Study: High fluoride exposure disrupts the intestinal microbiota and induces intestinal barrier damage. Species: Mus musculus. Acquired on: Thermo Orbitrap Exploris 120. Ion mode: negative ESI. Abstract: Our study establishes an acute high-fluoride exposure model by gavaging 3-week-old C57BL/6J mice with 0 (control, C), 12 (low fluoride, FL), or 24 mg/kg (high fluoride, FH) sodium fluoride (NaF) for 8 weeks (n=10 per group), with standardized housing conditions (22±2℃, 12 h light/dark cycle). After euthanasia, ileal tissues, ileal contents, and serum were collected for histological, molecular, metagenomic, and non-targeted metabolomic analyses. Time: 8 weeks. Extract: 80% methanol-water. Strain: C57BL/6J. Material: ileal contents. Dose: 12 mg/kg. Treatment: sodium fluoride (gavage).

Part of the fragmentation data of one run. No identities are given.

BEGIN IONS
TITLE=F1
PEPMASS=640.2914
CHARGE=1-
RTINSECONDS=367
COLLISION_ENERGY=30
116.9282 100
END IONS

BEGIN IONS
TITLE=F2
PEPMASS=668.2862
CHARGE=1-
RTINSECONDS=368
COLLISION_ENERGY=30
100.9333 100
144.9231 61
END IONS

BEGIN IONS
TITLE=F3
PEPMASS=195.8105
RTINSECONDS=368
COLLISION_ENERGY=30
160.8417 86
195.8105 100
END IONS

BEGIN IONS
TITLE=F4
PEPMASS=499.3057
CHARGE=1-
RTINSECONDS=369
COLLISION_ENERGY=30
100.9333 6
116.9282 21
125.8728 36
127.8700 71
160.8418 5
162.8387 100
431.3171 4
453.2999 100
454.3008 5
499.2990 54
END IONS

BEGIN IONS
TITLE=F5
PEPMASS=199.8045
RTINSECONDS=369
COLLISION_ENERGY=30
162.8387 46
164.8357 41
199.8045 100
END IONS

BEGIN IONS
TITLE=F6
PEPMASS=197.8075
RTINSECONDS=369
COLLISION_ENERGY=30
160.8418 23
162.8387 63
197.8075 100
END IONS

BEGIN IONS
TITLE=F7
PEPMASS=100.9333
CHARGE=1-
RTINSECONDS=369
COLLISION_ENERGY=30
99.9258 1
100.9333 100
END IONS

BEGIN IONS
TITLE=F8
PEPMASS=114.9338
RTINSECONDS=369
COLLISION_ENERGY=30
97.9311 2
99.9256 8
114.9338 100
END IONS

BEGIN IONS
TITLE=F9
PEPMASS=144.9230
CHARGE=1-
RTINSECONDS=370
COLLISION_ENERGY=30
100.9333 100
END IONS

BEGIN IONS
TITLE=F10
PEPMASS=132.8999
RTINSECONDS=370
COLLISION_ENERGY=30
100.9333 23
115.9204 100
132.9001 24
END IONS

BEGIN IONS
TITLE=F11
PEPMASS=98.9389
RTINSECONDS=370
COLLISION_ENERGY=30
97.9312 1
98.9068 1
98.9389 100
99.0081 1
END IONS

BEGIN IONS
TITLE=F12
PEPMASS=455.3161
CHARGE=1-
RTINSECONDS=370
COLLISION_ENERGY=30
100.9335 2
116.9287 1
119.9073 1
156.9463 1
227.2012 5
375.2217 5
419.1762 19
420.1752 3
455.3148 100
END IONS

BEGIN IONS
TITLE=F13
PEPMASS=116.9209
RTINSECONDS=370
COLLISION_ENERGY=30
99.9256 100
END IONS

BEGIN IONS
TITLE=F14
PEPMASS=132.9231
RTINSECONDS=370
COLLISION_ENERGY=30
100.9333 22
115.9204 100
132.9229 42
END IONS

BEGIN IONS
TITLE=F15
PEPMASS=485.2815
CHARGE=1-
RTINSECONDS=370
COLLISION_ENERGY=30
53.9210 4
100.9333 2
116.9280 2
485.2788 100
END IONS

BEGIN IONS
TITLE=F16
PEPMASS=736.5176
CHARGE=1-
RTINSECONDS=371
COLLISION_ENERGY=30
100.9336 1
144.9233 1
279.2333 1
687.5479 1
736.5168 100
END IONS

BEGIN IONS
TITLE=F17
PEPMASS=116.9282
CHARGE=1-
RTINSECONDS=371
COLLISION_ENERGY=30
99.9256 2
116.9283 100
END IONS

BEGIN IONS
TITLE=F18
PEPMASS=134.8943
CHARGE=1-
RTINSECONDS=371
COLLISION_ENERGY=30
134.8678 2
134.8943 100
134.9216 1
END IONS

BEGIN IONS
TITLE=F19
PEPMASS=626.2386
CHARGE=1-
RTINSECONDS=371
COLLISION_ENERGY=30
100.9333 100
102.9563 11
116.9283 19
144.9232 44
283.2643 12
369.9056 6
374.1536 6
522.3180 12
534.2255 14
536.2397 18
552.2374 14
580.2233 7
END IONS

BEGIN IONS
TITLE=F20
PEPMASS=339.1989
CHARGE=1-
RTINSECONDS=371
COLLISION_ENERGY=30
60.9690 1
74.0248 1
168.9448 1
175.9179 1
339.1984 100
END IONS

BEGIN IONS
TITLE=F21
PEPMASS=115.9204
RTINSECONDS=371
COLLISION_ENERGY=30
99.9256 3
115.9203 100
END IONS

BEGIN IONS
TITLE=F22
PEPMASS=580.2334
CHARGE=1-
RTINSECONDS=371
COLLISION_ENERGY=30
78.9589 50
100.9335 8
141.9600 25
142.9606 12
152.9955 100
153.9991 14
164.9040 8
178.8836 10
196.8948 9
205.9310 10
222.9336 10
235.9178 9
236.9230 11
283.2635 28
284.2670 23
438.2685 10
439.2711 8
441.2170 8
489.1918 8
493.1851 8
504.1873 17
505.1881 26
521.1906 14
522.1907 28
522.3936 23
545.2169 12
546.2151 38
564.2285 13
END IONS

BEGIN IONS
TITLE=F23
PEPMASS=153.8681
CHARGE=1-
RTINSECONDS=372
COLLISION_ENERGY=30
153.8350 1
153.8681 100
153.9009 1
END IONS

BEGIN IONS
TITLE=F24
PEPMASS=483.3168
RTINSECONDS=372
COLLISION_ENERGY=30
100.9331 11
196.0372 10
197.0412 7
198.0415 11
255.2330 17
283.2634 38
284.2669 100
285.2701 80
286.2726 72
483.3174 40
END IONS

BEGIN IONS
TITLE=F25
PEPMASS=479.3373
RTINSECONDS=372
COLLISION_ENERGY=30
196.0374 10
283.2628 100
END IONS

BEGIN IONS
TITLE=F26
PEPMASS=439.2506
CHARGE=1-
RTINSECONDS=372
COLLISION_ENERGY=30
84.9386 5
99.9258 3
100.9336 5
116.9283 23
377.2497 4
394.1145 1
395.2621 8
407.2972 1
421.2415 3
439.2512 100
END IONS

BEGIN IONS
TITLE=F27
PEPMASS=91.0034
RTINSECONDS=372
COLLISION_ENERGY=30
44.9981 100
END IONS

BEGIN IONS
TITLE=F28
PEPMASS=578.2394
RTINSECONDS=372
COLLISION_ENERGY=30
78.9591 18
98.9389 11
139.9652 41
150.9796 9
152.9955 100
161.9032 12
162.9099 14
176.8896 15
194.9004 12
203.9137 6
203.9357 21
216.9217 8
218.9367 12
220.9380 15
221.9465 9
233.9241 14
234.9321 11
275.9577 12
283.2632 53
429.1686 12
437.2668 19
478.2902 14
485.1959 12
501.1900 41
518.1917 33
542.2201 50
560.2289 17
578.2360 36
END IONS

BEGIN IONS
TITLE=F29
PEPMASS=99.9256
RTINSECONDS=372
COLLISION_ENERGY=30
83.9314 2
99.9256 100
END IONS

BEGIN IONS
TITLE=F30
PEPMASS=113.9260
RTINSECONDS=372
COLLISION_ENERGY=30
97.9311 3
113.9260 100
END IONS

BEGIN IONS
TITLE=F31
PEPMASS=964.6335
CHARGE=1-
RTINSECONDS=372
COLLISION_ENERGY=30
116.9281 7
196.0376 17
283.2636 100
284.2669 100
285.2698 45
286.2733 7
480.3084 28
481.3120 52
482.3140 41
483.3192 13
END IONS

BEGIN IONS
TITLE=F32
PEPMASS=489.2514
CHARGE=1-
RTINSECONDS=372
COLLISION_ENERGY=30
69.0473 14
180.1859 13
283.1089 67
301.7023 19
359.1521 100
408.4492 14
427.2127 52
443.2417 15
END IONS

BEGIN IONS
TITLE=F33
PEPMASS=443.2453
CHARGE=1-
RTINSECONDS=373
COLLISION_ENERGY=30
359.1523 100
427.2150 56
END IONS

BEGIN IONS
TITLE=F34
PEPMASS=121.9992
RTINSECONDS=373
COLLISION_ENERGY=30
41.9985 100
121.9994 58
END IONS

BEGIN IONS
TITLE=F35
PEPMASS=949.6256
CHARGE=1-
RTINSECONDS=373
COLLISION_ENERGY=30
116.9283 15
196.0375 8
283.2635 100
284.2676 5
465.3022 4
466.3083 7
467.3062 9
468.3047 4
480.3085 57
END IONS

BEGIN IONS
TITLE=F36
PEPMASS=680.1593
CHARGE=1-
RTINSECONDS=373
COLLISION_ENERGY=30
116.9283 100
142.0411 9
178.8842 24
179.8924 18
184.8640 9
196.8946 25
200.8584 89
232.8403 22
246.8192 63
247.8265 35
248.8333 15
260.8342 21
331.8693 10
359.8653 35
499.1005 46
503.1793 22
504.1941 12
514.0856 88
515.0887 10
544.2143 21
561.2123 25
END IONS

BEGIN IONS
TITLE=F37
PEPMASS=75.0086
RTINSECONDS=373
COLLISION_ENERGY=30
72.9929 1
75.0086 100
END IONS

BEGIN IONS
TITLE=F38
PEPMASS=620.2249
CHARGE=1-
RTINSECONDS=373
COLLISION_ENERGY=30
116.9283 100
END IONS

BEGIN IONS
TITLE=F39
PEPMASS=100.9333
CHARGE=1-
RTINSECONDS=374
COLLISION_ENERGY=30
99.9255 1
100.9333 100
END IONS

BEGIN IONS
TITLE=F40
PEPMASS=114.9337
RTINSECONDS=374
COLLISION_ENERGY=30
41.9984 1
97.9310 2
99.9255 8
114.9338 100
END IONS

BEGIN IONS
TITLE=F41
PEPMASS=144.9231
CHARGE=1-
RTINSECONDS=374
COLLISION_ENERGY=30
100.9334 100
END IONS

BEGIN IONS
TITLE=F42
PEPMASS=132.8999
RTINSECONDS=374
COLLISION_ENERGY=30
100.9334 22
115.9204 100
132.9000 35
END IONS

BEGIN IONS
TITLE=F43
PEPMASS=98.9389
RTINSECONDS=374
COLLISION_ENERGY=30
97.9312 1
98.9067 1
98.9389 100
99.0089 1
END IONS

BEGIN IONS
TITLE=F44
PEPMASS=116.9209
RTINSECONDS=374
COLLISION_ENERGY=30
99.9256 100
END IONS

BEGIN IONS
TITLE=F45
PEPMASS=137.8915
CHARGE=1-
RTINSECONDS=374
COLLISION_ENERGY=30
93.0342 1
137.8914 100
END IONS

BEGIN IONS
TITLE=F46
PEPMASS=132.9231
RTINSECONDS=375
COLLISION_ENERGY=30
100.9334 22
115.9204 100
132.9229 43
END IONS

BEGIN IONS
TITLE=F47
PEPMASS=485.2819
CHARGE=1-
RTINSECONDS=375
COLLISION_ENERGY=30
53.9211 4
100.9335 2
116.9280 3
485.2805 100
END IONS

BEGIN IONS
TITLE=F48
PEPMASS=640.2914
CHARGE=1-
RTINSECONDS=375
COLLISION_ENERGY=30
116.9282 100
END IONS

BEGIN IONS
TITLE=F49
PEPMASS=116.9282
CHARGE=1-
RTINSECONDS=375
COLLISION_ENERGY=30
99.9257 2
116.9283 100
END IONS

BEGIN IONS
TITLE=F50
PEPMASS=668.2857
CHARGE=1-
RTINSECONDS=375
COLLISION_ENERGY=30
100.9333 100
144.9231 60
END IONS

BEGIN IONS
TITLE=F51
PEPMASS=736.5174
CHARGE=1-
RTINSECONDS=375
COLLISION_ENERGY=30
100.9333 3
144.9233 3
279.2335 1
736.5169 100
END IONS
